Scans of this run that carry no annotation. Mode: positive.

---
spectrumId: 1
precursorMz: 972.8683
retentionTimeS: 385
m_z: [175.118, 246.154, 317.189, 356.195, 431.234, 488.256, 489.261, 520.336, 542.315, 559.294]
RelativeIntensity: [143, 222, 215, 209, 313, 1000, 191, 242, 151, 262]

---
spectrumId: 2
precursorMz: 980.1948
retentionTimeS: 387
m_z: [246.152, 317.190, 328.200, 356.193, 431.232, 488.253, 489.256, 542.321, 544.339, 559.291]
RelativeIntensity: [331, 262, 269, 1000, 342, 860, 266, 685, 268, 509]

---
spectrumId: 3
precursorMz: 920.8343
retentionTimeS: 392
m_z: [136.076, 243.113, 314.143, 332.153, 356.186, 403.193, 454.293, 516.268, 556.271, 645.321]
RelativeIntensity: [585, 418, 510, 1000, 463, 555, 452, 271, 312, 546]

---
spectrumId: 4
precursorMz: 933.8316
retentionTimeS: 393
m_z: [161.096, 354.133, 356.192, 436.285, 437.281, 454.289, 455.295, 476.271, 477.273, 478.279]
RelativeIntensity: [90, 169, 124, 80, 115, 569, 102, 1000, 500, 103]

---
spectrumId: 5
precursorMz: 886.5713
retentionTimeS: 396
m_z: [104.108, 459.246, 460.248, 496.341, 497.339, 518.242, 518.317, 519.323, 520.322]
RelativeIntensity: [221, 205, 35, 46, 33, 23, 1000, 194, 54]

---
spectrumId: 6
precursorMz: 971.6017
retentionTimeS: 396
m_z: [104.107, 184.070, 220.088, 459.244, 460.242, 496.335, 497.339, 518.319, 519.319, 520.321]
RelativeIntensity: [205, 80, 37, 257, 58, 992, 188, 1000, 314, 71]

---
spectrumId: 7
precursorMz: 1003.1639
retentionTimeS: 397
m_z: [104.106, 184.069, 496.337, 497.344, 498.340, 518.317, 519.320, 991.663, 992.679, 993.666]
RelativeIntensity: [40, 27, 1000, 229, 61, 468, 130, 322, 143, 77]

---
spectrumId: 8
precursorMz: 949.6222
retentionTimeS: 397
m_z: [104.107, 184.071, 459.247, 478.328, 496.337, 497.339, 498.334, 518.316, 519.317]
RelativeIntensity: [136, 80, 21, 25, 1000, 264, 31, 154, 46]

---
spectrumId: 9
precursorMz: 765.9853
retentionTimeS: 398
m_z: [104.107, 291.135, 333.185, 459.243, 461.245, 496.347, 497.353, 518.318, 519.320, 520.331]
RelativeIntensity: [167, 28, 30, 121, 38, 48, 32, 1000, 355, 80]

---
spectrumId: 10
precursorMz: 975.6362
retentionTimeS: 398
m_z: [104.106, 184.069, 459.243, 483.230, 496.339, 497.345, 498.348, 518.319, 519.330, 520.341]
RelativeIntensity: [73, 118, 37, 26, 1000, 167, 63, 337, 122, 38]

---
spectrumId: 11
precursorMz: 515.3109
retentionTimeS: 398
m_z: [104.108, 146.983, 313.271, 459.246, 460.245]
RelativeIntensity: [402, 69, 68, 1000, 59]

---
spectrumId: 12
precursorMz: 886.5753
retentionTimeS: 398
m_z: [104.107, 459.246, 460.261, 496.325, 509.260, 518.322, 519.317, 520.318, 544.344, 568.314]
RelativeIntensity: [116, 258, 46, 41, 36, 1000, 220, 32, 44, 40]

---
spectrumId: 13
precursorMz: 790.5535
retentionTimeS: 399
m_z: [104.108, 105.111, 184.071, 206.059, 459.245, 460.254, 518.321, 519.327, 520.330, 544.332]
RelativeIntensity: [383, 42, 234, 31, 408, 177, 1000, 250, 62, 48]

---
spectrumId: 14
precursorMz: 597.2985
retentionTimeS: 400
m_z: [121.106, 133.097, 147.106, 155.010, 261.039, 326.026, 337.273, 338.273, 339.296, 359.162]
RelativeIntensity: [76, 106, 80, 133, 84, 84, 1000, 121, 80, 77]

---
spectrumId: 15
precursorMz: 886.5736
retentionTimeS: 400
m_z: [104.107, 184.069, 459.241, 460.255, 496.365, 518.317, 519.322, 520.314, 544.339, 626.167]
RelativeIntensity: [162, 97, 148, 92, 43, 1000, 221, 51, 56, 40]

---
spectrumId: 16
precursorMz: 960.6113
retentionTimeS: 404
m_z: [104.106, 339.288, 340.288, 419.252, 462.296, 463.299, 480.306, 481.310, 522.356, 523.356]
RelativeIntensity: [76, 432, 97, 65, 250, 128, 1000, 340, 336, 69]

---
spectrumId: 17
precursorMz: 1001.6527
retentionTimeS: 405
m_z: [104.107, 184.072, 504.341, 522.354, 523.359, 524.360, 544.340, 545.317]
RelativeIntensity: [102, 64, 26, 1000, 264, 76, 128, 21]

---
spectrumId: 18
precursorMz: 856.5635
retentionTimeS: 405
m_z: [104.109, 105.113, 164.011, 485.262, 486.267, 522.355, 544.221, 544.335, 545.336, 546.324]
RelativeIntensity: [327, 36, 28, 235, 76, 73, 34, 1000, 332, 58]

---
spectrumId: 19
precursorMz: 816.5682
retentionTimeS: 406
m_z: [104.109, 165.091, 485.212, 485.260, 486.254, 518.317, 544.334, 545.263, 545.340, 546.341]
RelativeIntensity: [379, 57, 45, 377, 87, 71, 1000, 42, 288, 41]

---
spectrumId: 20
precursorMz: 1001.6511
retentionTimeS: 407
m_z: [104.108, 184.072, 480.323, 504.346, 505.340, 522.354, 523.360, 524.364, 544.333, 545.334]
RelativeIntensity: [92, 163, 37, 50, 39, 1000, 252, 109, 294, 105]

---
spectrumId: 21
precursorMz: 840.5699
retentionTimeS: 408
m_z: [104.107, 485.262, 486.267, 544.336, 545.339, 546.339]
RelativeIntensity: [319, 278, 87, 1000, 262, 47]

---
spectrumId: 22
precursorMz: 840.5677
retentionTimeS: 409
m_z: [104.107, 485.262, 486.262, 542.244, 544.335, 545.339, 546.337]
RelativeIntensity: [192, 310, 101, 28, 1000, 293, 39]

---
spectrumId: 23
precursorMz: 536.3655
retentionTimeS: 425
m_z: [104.109, 105.110, 113.058, 125.001, 135.002, 149.096, 184.072, 205.092, 518.360, 536.367]
RelativeIntensity: [203, 90, 60, 123, 62, 76, 1000, 54, 70, 55]

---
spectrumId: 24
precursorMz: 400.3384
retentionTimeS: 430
m_z: [85.030, 95.087, 105.069, 144.102, 145.107, 147.114, 151.151, 161.135, 341.261, 400.339]
RelativeIntensity: [1000, 62, 45, 397, 44, 68, 49, 45, 106, 403]

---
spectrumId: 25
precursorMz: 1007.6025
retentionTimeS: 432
m_z: [184.072, 341.299, 482.326, 504.311, 524.366, 525.371, 526.283, 526.376, 527.278, 546.353]
RelativeIntensity: [284, 57, 198, 105, 1000, 362, 305, 122, 68, 74]

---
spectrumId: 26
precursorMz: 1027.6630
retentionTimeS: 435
m_z: [104.108, 105.110, 184.067, 487.265, 524.370, 525.363, 529.250, 546.349, 547.349, 548.353]
RelativeIntensity: [72, 24, 42, 43, 131, 32, 26, 1000, 192, 30]

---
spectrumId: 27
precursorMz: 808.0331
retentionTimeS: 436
m_z: [104.107, 184.074, 376.130, 487.274, 524.373, 525.377, 529.256, 546.349, 547.355, 548.352]
RelativeIntensity: [147, 86, 41, 66, 148, 49, 56, 1000, 212, 129]

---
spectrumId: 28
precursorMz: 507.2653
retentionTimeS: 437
m_z: [95.087, 173.022, 176.993, 195.002, 313.272, 337.272, 341.305, 367.316, 461.267, 507.264]
RelativeIntensity: [144, 170, 364, 1000, 602, 250, 199, 224, 264, 205]

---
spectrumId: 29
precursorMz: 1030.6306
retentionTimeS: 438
m_z: [104.104, 328.193, 487.279, 509.578, 524.371, 525.374, 546.353, 547.355, 548.359, 717.318]
RelativeIntensity: [170, 70, 175, 51, 668, 121, 1000, 369, 106, 54]

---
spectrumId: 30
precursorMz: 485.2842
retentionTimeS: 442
m_z: [95.085, 98.984, 109.101, 155.010, 173.019, 257.255, 313.233, 313.271, 314.273, 341.308]
RelativeIntensity: [51, 137, 62, 259, 68, 53, 44, 1000, 181, 56]

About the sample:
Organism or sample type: Mus musculus
Acquired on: maXis 4G
Extract: methanol-water (7:3)
Material: ileum
Treatment: vehicle
Title: Bile acids gavage experiment
